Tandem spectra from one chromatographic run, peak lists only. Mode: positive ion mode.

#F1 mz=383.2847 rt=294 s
171.1385 100, 172.1404 15, 365.2567 10, 381.1847 4, 147.1155 4, 381.3157 2

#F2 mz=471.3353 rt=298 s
171.1382 100, 453.3063 13, 172.1415 9, 454.3120 6, 447.1719 5, 471.3379 3, 177.1107 2, 469.2058 2

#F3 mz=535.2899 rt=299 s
533.2978 100, 535.2941 67, 519.2894 10, 439.2710 9, 489.7194 9, 131.0811 9, 267.0901 7, 511.0668 7, 499.2332 6, 343.1331 6

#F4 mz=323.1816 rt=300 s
323.1833 100, 123.1179 49, 263.1571 45, 265.1351 41, 321.1547 24, 124.1206 19, 305.2857 17, 243.1683 15, 261.1458 15, 221.1128 14

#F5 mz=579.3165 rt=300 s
579.3103 100, 577.3275 48, 483.2868 11, 290.1733 9, 533.2899 9, 238.0756 9, 344.1329 8, 447.1642 8, 519.3375 8, 535.3535 8

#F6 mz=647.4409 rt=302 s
171.1383 100, 647.4424 18, 172.1422 10, 629.4117 8, 133.0855 6, 89.0601 5, 630.4109 4, 127.1152 2, 507.2783 2, 303.2160 2

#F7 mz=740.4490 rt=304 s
740.4523 100, 595.3348 6, 344.1346 6, 345.1311 5, 172.1394 5, 415.2882 4, 276.1623 3, 356.9086 3, 487.0781 3, 127.0209 3

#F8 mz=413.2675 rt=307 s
413.2689 100, 411.2036 57, 351.1797 10, 291.1696 6, 107.0868 6, 149.1387 5, 333.3172 5, 411.0742 5, 369.0383 4, 121.1030 4

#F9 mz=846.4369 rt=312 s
415.2092 100, 119.0840 66, 437.1949 41, 416.2168 29, 432.2459 28, 135.0787 17, 433.2374 11, 438.1959 11, 417.2324 6, 706.4100 5

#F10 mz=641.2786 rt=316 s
641.2863 100, 199.1483 27, 639.2976 18, 581.2659 16, 582.2620 12, 171.1167 11, 638.2833 11, 459.2448 10, 522.2307 10, 159.1146 10

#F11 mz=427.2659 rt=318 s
285.2436 100, 365.2250 18, 286.2462 15, 254.2487 15, 425.2550 15, 408.2615 14, 249.1791 14, 409.2502 14, 397.7398 13, 277.0038 11

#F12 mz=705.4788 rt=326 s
357.2788 100, 355.2619 42, 373.2735 33, 358.2784 18, 339.2656 7, 337.2522 7, 375.2926 7, 247.1652 7, 219.1841 6, 201.1672 6

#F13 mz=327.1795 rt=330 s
327.1772 100, 95.0840 14, 189.1589 12, 325.1655 9, 214.9588 9, 253.1939 9, 249.2703 8, 201.1372 8, 121.1019 7, 325.2318 7

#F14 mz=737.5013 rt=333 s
737.5068 100, 679.2858 6, 205.0540 4, 263.1764 4, 297.1817 4, 178.1295 3, 265.2592 3, 187.1522 3, 151.1504 3, 675.3092 3

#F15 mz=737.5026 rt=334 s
737.5020 100, 297.1907 3, 644.0049 3, 128.0617 3, 735.5040 3, 735.5406 2, 157.0952 2, 298.1937 2, 425.2558 2, 524.6340 2

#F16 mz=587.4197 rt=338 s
199.1695 100, 569.3893 18, 200.1732 15, 587.4186 10, 89.0591 4, 133.0875 4, 570.3928 4, 584.2801 4, 177.1123 3

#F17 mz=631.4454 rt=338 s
199.1696 100, 613.4160 13, 200.1736 13, 631.4453 11, 133.0854 6, 89.0600 5, 614.4156 4, 201.1766 2

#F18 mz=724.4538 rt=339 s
724.4553 100, 551.3077 5, 199.1737 2, 665.3278 2, 200.1720 2, 720.5086 1

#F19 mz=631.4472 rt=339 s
199.1699 100, 631.4508 15, 200.1734 14, 613.4141 9, 89.0589 5, 133.0844 5, 614.4278 3

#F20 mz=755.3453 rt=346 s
755.3499 100, 753.3634 53, 693.3484 28, 695.3311 27, 635.3063 22, 696.3254 21, 575.2751 19, 155.0879 14, 253.1923 10, 143.0877 9

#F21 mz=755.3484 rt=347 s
755.3469 100, 753.3659 83, 695.3278 25, 575.2803 18, 693.3348 16, 253.1930 16, 633.3294 15, 515.2644 15, 183.1230 13, 694.3448 13

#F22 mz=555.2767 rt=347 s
555.2776 100, 495.2587 32, 435.2357 16, 129.0567 11, 117.0658 10, 122.0246 9, 553.3505 9, 472.0943 9, 553.2911 9, 473.1592 8

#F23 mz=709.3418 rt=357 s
709.3500 100, 589.3022 26, 649.3238 15, 469.2747 12, 707.3562 12, 557.6782 12, 259.1735 11, 529.2695 11, 159.0924 11, 705.3491 11

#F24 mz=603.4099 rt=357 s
603.4078 100, 601.3983 36, 187.1501 30, 213.1839 28, 229.1972 27, 529.2952 24, 301.2145 19, 159.1161 19, 173.1334 17, 547.2855 14

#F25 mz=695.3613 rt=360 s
695.3681 100, 635.3441 31, 575.3157 29, 637.3215 18, 693.3417 15, 517.2767 15, 133.0992 13, 638.3113 13, 171.1176 13, 397.2284 11

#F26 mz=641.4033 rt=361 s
641.3994 100, 639.3335 24, 525.2264 14, 423.2016 13, 91.0566 12, 399.2794 10, 414.1777 9, 638.3460 9, 639.2950 9, 519.3464 9

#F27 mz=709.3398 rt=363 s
709.3467 100, 707.4204 56, 649.3246 28, 469.2516 28, 707.3674 19, 529.2712 17, 159.1152 14, 589.2984 14, 706.4138 13, 177.1102 11

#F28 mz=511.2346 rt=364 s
511.2375 100, 341.3112 12, 393.2034 10, 339.2824 10, 438.1969 9, 379.1883 9, 145.0877 8, 142.0320 8, 475.2220 8, 227.2032 7

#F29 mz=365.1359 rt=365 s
365.1381 100, 305.2132 14, 131.0820 8, 307.1613 8, 345.1660 8, 245.0972 8, 134.1071 7, 137.1357 7, 87.0460 6, 280.1070 6

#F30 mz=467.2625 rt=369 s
467.2643 100, 464.3144 15, 407.2430 10, 347.2201 10, 465.3063 7, 287.1943 6, 292.2957 5, 465.2450 5, 123.1159 3, 293.3146 3

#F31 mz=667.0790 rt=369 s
667.0804 100, 89.0607 87, 133.0855 70, 85.0992 59, 660.0941 55, 177.1123 49, 661.7359 40, 117.0890 39, 147.0825 33, 199.1264 31

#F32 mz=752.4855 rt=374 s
752.4845 100, 749.4500 6, 749.9529 6, 750.4523 4, 551.3029 3, 227.2010 2

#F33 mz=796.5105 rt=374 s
796.5114 100, 793.4730 3, 793.9781 3, 595.3317 2, 227.2021 2, 792.5634 2, 228.2065 1

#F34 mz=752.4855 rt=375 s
752.4853 100, 551.3054 5, 749.4509 4, 749.9517 3, 227.2007 2, 228.2043 2

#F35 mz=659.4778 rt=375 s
227.2012 100, 228.2042 16, 659.4776 15, 641.4476 9, 133.0855 6, 89.0591 5, 177.1121 3, 642.4534 3, 463.2506 3

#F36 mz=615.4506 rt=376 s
227.2012 100, 615.4508 18, 597.4203 17, 228.2042 15, 598.4253 7, 133.0856 6, 89.0592 5, 177.1139 3

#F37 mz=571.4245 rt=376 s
227.2012 100, 228.2043 16, 553.3946 13, 571.4259 9, 554.3991 4, 133.0857 4, 89.0594 4

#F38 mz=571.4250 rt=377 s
227.2012 100, 228.2047 16, 553.3962 14, 571.4258 9, 554.3974 5, 133.0861 4, 89.0593 4

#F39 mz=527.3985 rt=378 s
227.2010 100, 509.3686 15, 228.2046 14, 527.3997 5, 510.3727 5, 133.0853 4, 89.0593 2

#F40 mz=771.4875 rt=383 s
771.4862 100, 768.5320 4, 685.3769 4, 291.2346 4, 397.2617 3, 769.4902 3, 769.4142 2, 767.9862 2, 435.2183 2, 307.2669 2

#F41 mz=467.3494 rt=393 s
465.2831 100, 407.2396 75, 135.1178 70, 205.1972 61, 295.3197 50, 464.3154 47, 206.1962 45, 347.2156 42, 150.1379 41, 177.1765 35

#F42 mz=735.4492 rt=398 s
735.4521 100, 227.2003 7, 732.4523 5, 133.0843 5, 689.4409 4, 732.5040 4, 437.2650 4, 557.3032 4, 229.2076 4, 617.3216 4

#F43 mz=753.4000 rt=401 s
753.4012 100, 751.4311 25, 749.4608 22, 693.3839 18, 633.3599 13, 750.4775 13, 161.1308 11, 573.3447 10, 694.3812 10, 513.3157 8

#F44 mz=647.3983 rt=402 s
647.3961 100, 644.4088 4, 644.8553 4, 643.3970 4, 227.1994 3, 525.3460 3, 117.0676 3, 645.4207 3, 325.2702 3, 645.3907 3

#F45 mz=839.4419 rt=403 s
839.4463 100, 837.4653 58, 719.3935 25, 779.4229 20, 599.3748 14, 659.3691 13, 539.3149 10, 717.3983 9, 835.4760 9, 133.0858 8

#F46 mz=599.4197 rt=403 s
227.2010 100, 599.4194 13, 228.2047 12, 229.2052 4, 133.0853 3, 551.4796 3, 89.0612 2, 217.1877 2, 597.3470 2, 222.1195 2

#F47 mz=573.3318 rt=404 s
255.2310 100, 501.3023 98, 203.1792 95, 227.1998 95, 499.3223 76, 497.3512 68, 177.1099 61, 221.1394 59, 553.4243 55, 191.1848 47

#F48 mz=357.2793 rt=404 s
357.2819 100, 355.2857 80, 355.2492 28, 215.1762 24, 175.1460 17, 247.1688 16, 81.0681 15, 109.0982 15, 149.1358 14, 219.1786 14

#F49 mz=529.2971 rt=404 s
529.2962 100, 509.4016 14, 255.2294 13, 525.8543 11, 457.2674 10, 458.2791 9, 327.2018 8, 133.0849 7, 303.1033 7, 111.1216 7

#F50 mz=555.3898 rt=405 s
227.2012 100, 228.2050 12, 255.2314 10, 555.3926 10, 553.3237 5, 205.1057 4, 133.0850 3, 89.0608 3, 537.3565 3, 229.2084 3

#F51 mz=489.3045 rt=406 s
489.3048 100, 487.3612 66, 255.2328 46, 227.2036 27, 256.2319 19, 486.2760 11, 133.0857 10, 89.0587 8, 141.9121 5, 353.2650 5

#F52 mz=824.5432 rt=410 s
824.5427 100, 255.2344 3, 595.3313 2, 257.2398 2, 256.2346 1

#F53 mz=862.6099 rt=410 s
255.2318 100, 862.6147 53, 256.2366 20, 89.0594 13, 133.0846 7, 87.0439 4, 387.3153 3, 131.0693 3, 441.3391 3, 159.1129 3

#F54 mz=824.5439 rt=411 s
824.5422 100, 255.2277 3, 595.3306 3, 256.2358 3, 820.5854 2, 822.5923 2, 821.5930 1

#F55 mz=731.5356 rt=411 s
255.2325 100, 256.2364 17, 731.5345 13, 133.0857 8, 89.0588 7, 713.5084 5, 177.1117 3, 507.2765 3, 257.2394 2

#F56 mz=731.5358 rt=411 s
255.2326 100, 731.5359 28, 256.2365 15, 713.5049 10, 133.0850 6, 89.0592 5, 177.1123 3, 507.2766 3, 714.5075 3

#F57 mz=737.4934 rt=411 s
735.4868 100, 737.4934 10

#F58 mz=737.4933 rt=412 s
735.4868 100, 737.4931 11

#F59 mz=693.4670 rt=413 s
691.4613 100, 693.4670 10

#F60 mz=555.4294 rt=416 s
255.2325 100, 256.2357 19, 537.3995 16, 555.4310 6, 538.4044 5, 133.0853 3, 89.0592 3

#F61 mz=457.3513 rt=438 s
457.3448 100, 307.2656 19, 89.0549 7, 236.1881 7, 339.1044 7, 95.0852 6, 98.1029 6, 165.0919 6, 189.1159 5, 243.1596 5

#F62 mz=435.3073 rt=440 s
435.3028 100, 98.9847 77, 377.2639 46, 151.1198 18, 296.1588 17, 113.1333 16, 381.2301 16, 85.0980 15, 189.1581 14, 151.1498 13

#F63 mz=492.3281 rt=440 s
283.2635 100, 284.2624 17, 255.2328 11, 283.1778 9, 329.3080 8, 375.2955 8, 490.3568 7, 353.2697 7, 485.3003 7, 123.1179 7

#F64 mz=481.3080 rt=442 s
481.3091 100, 283.2628 35, 284.2689 14, 133.0867 11, 89.0582 6, 239.2370 6, 177.1103 4, 97.0992 3, 265.1658 3, 351.2044 2

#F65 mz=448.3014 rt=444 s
283.2636 100, 307.2690 19, 110.1065 13, 183.1689 10, 188.1058 10, 319.2581 10, 190.0976 9, 239.2394 9, 282.1484 9, 337.2328 9

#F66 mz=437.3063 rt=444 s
98.9835 100, 283.2638 64, 239.2366 27, 89.0585 23, 284.2675 22, 377.2590 21, 177.1090 14, 435.3205 13, 151.0919 9, 430.4515 9

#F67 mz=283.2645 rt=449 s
283.2647 100, 96.0847 10, 107.0508 9, 259.8907 7, 99.0470 6, 83.0838 6, 243.2570 6, 83.0333 5, 120.0669 4, 264.2701 4

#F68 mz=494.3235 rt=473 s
311.2958 100, 89.0600 35, 312.2981 23, 133.0858 22, 297.2764 21, 177.1124 17, 171.1415 16, 175.0955 11, 309.1901 9, 397.2390 7

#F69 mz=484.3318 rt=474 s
311.2912 100, 267.2709 16, 85.1029 14, 312.2956 13, 177.1154 13, 95.0842 10, 233.1750 9, 333.1850 9, 481.3405 9, 219.9723 8

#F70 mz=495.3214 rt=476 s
495.3203 100, 311.2981 44, 177.1130 18, 313.3024 10, 97.9550 8, 486.8684 8, 133.0865 7, 115.0750 7, 350.3421 7, 476.1652 6

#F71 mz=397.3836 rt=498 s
397.3852 100, 147.1187 29, 161.1336 19, 175.1501 13, 315.3063 12, 95.0890 10, 395.3631 8, 131.0864 8, 107.0821 8, 241.1905 7

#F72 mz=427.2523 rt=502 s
109.1003 100, 232.9974 17, 393.3764 17, 424.4637 11, 197.0138 11, 229.0036 10, 258.1920 10, 99.1149 9, 210.9909 9, 127.1113 9

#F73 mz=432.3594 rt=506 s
98.9834 100, 191.1052 21, 432.3531 14, 116.9940 6, 189.0893 5, 267.1787 5, 135.0779 5, 430.2929 4, 403.3245 3, 163.0752 3

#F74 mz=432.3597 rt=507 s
98.9846 100, 432.3602 54, 191.1052 34, 164.0826 18, 173.0934 13, 192.1106 10, 189.0887 9, 152.0840 9, 415.3460 9, 151.0719 9

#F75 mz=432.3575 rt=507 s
98.9843 100, 191.1074 23, 432.3510 18, 116.9939 13, 164.0815 7, 189.0961 7, 227.1286 6, 228.9994 5, 113.1321 5, 267.0875 4

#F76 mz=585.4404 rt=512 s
585.4325 100, 558.0155 35, 475.9926 19, 582.4025 17, 227.2018 17, 583.4114 13, 289.9490 11, 413.9695 10, 496.0031 9, 582.3665 8

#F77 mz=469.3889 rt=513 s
469.3847 100, 234.1244 5, 449.3649 5, 175.1258 5, 203.1033 5, 421.1763 5, 466.5285 4, 230.2450 4, 269.2129 3, 121.1057 3

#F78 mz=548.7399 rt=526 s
117.0918 100, 175.1337 60, 233.1718 23, 146.1124 14, 311.2979 13, 157.1259 11, 229.1289 9, 291.2150 9, 290.9274 9, 99.0788 9

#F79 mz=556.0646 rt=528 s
553.4101 100, 117.0902 71, 554.4120 43, 81.0308 23, 215.1455 22, 186.1273 21, 175.1355 15, 204.1642 14, 233.1778 14, 101.0958 12

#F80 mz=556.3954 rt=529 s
117.0907 100, 186.1239 44, 175.1346 40, 553.4079 34, 215.1427 32, 81.0310 24, 244.1651 23, 291.2202 23, 273.1917 21, 554.4187 17

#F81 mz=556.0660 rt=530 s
117.0903 100, 175.1329 76, 233.1763 60, 215.1448 50, 186.1225 49, 291.2177 32, 553.4095 29, 244.1666 24, 81.0298 23, 234.1807 18

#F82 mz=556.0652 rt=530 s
175.1332 100, 186.1250 92, 117.0908 87, 244.1731 45, 233.1761 39, 81.0307 31, 215.1439 31, 118.0928 22, 137.1078 20, 176.1361 20

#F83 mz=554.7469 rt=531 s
117.0917 100, 175.1340 100, 186.1262 56, 233.1755 53, 108.0849 40, 101.0970 22, 157.1237 15, 115.0718 13, 313.2036 13, 360.2507 12

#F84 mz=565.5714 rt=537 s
310.3115 100, 282.2792 99, 265.2535 35, 283.2661 31, 117.0902 27, 233.1732 18, 311.3156 17, 309.3295 14, 327.3349 12, 175.1355 12

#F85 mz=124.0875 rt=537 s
124.0870 100, 83.0594 6

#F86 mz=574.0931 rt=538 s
117.0886 100, 291.2173 42, 175.1337 41, 81.0328 36, 233.1754 33, 273.1864 32, 572.0241 23, 166.1279 19, 186.1220 19, 571.4173 19

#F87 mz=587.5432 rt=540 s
587.5493 100, 558.0162 76, 455.9842 15, 126.8808 14, 345.2185 13, 215.1468 12, 531.2375 12, 585.4078 12, 559.0197 12, 262.1962 12

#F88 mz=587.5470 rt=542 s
587.5523 100, 586.0436 41, 558.0161 40, 559.0251 9, 117.0911 9, 219.1744 8, 557.9641 7, 311.3031 6, 287.9473 6, 115.1145 5

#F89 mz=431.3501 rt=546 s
98.9826 100, 431.3547 56, 429.3751 16, 151.0769 16, 429.2841 15, 267.1743 10, 167.0733 8, 177.0904 7, 217.1198 6, 207.1030 6

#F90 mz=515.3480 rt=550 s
283.2661 100, 139.0726 78, 87.0435 76, 98.9793 62, 314.1002 58, 412.7274 56, 367.3583 51, 513.4734 51, 469.3115 49, 256.2657 47

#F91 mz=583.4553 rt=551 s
581.4387 100, 583.4473 55, 175.1339 48, 558.0139 31, 117.0922 30, 309.9583 14, 233.1751 13, 559.0233 13, 133.0803 9, 581.3566 9

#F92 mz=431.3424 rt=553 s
98.9842 100, 429.2890 25, 207.0965 11, 166.0569 10, 137.0597 9, 151.0778 9, 116.9875 7, 80.9725 6, 165.0535 5, 119.0801 5

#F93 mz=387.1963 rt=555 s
387.1984 100, 341.1930 14, 193.0952 13, 385.3077 11, 265.1856 11, 283.1842 10, 226.2057 10, 346.9908 10, 111.1144 9, 166.1161 9

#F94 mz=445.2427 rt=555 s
445.2417 100, 443.3327 44, 443.3010 31, 399.2404 21, 193.0901 12, 89.0568 10, 151.0793 9, 140.0764 9, 149.0044 8, 400.2350 8

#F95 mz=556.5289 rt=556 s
556.5332 100, 87.0444 53, 554.4375 50, 554.8754 44, 124.0870 43, 265.2552 41, 553.8530 37, 355.1911 35, 299.2968 33, 117.0938 30

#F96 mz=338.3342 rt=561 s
338.3388 100, 123.1187 18, 322.3185 15, 303.3055 15, 156.1416 12, 291.2639 11, 180.1111 10, 205.1966 9, 86.0680 9, 111.1152 8

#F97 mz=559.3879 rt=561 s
559.3814 100, 538.5176 39, 556.5227 37, 240.2734 24, 557.5324 22, 271.2836 20, 520.5045 20, 252.2668 16, 539.5303 14, 403.6875 13

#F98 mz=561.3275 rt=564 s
310.3130 100, 559.3768 85, 561.3263 85, 282.2778 58, 327.3386 24, 515.3101 20, 299.2987 15, 457.2773 14, 281.3039 12, 124.0868 11

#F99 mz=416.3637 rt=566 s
151.0765 100, 416.3612 66, 191.1097 20, 177.0808 15, 150.0651 13, 119.0838 10, 163.0923 8, 137.0609 7, 135.0874 7, 200.1698 7

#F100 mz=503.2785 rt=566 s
503.2814 100, 457.2791 25, 501.3734 21, 501.3306 16, 469.3909 13, 233.1718 12, 219.1452 11, 140.0501 10, 359.2131 10, 352.1930 10

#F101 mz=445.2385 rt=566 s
445.2396 100, 443.3333 43, 443.2964 25, 399.2239 20, 411.3676 11, 132.9844 9, 239.2359 9, 195.0726 8, 341.1982 8, 191.1360 7

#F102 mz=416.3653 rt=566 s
416.3674 100, 151.0754 43, 191.1078 13, 119.0837 11, 122.0722 4, 150.0648 3, 219.1380 3, 123.0802 3, 152.0804 3, 373.3065 3

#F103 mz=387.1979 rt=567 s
387.2018 100, 385.2552 29, 385.3502 23, 341.1931 17, 97.0663 13, 339.3449 9, 133.0328 7, 321.3184 5, 323.1781 4, 371.1072 4

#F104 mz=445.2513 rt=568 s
443.3277 100, 443.2969 45, 165.0861 18, 135.0818 17, 107.9705 16, 403.0143 16, 211.1153 16, 85.0640 15, 443.4129 14, 400.2419 14

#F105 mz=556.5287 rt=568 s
556.5350 100, 538.5316 30, 520.5136 25, 266.2845 24, 227.1979 22, 515.3152 21, 554.4297 21, 84.0433 20, 284.2980 20, 553.3093 19

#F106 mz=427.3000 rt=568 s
165.0907 100, 152.0701 55, 149.0981 46, 177.0844 45, 280.1315 45, 367.1896 43, 336.3213 41, 161.1019 38, 204.1266 38, 151.0804 34

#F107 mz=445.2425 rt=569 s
445.2399 100, 443.3282 21, 443.2835 10, 401.2335 6, 140.0752 5, 161.1310 5, 163.0692 5, 359.1575 5, 428.0593 5, 239.0781 4

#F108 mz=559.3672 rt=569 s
87.0456 100, 556.3805 64, 124.0868 63, 557.3989 45, 557.5404 41, 557.3542 37, 502.3917 28, 545.5374 26, 556.5204 26, 261.1676 24

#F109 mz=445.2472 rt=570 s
445.2420 100, 443.3248 31, 399.2337 14, 218.1662 7, 315.1766 6, 140.0458 6, 398.8333 6, 415.2247 5, 304.2049 5, 341.1927 5

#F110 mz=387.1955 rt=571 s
385.2538 100, 385.3421 49, 341.1913 48, 89.0619 44, 385.2907 38, 382.9130 31, 342.1980 27, 322.3400 26, 128.1087 22, 224.0878 22

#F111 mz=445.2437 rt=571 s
445.2374 100, 443.3283 45, 399.2342 22, 443.2801 12, 258.1006 8, 342.1930 7, 149.1367 6, 205.1948 6, 82.9444 5, 205.0838 5

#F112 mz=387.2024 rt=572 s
387.2014 100, 385.2562 33, 341.1900 20, 339.3510 16, 385.2060 7, 124.0827 6, 97.1006 6, 355.0752 6, 107.0886 5, 119.0867 5

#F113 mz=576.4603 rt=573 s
576.4665 100, 573.3571 23, 574.3665 10, 334.2324 10, 574.4379 9, 87.0473 7, 411.2532 6, 574.1768 6, 485.3145 5, 203.1257 5

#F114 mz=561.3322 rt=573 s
559.3831 100, 561.3249 87, 282.2827 53, 310.3092 51, 281.2955 19, 559.5108 16, 558.3984 15, 215.1216 11, 469.3080 10, 233.1781 8

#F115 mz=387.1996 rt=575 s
387.1988 100, 385.2622 26, 341.1883 7, 251.1438 5, 385.3732 5, 180.8694 5, 297.0762 5, 97.0622 4, 339.3465 3, 342.1953 3

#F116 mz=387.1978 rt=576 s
387.1963 100, 385.2635 30, 341.1927 11, 384.1293 8, 82.9457 7, 299.0609 7, 121.0679 6, 258.1114 6, 385.3361 6, 88.0739 5

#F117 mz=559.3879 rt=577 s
559.3856 100, 87.0414 46, 515.3189 20, 557.3265 19, 187.1160 13, 206.1147 12, 87.0845 11, 557.4374 11, 124.0802 11, 210.2507 11

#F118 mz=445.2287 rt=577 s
445.2343 100, 443.3277 34, 399.2395 15, 371.2448 7, 217.0902 6, 442.2550 6, 160.0067 6, 441.3546 5, 438.0286 4, 123.0942 4

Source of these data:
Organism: Homo sapiens
Mass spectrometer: maXis impact HD
Material: stool (fecal swab)
Extract: 90% ethanol-water
Method: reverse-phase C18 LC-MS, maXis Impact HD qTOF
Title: American Gut Phase 1 - Metabolomics
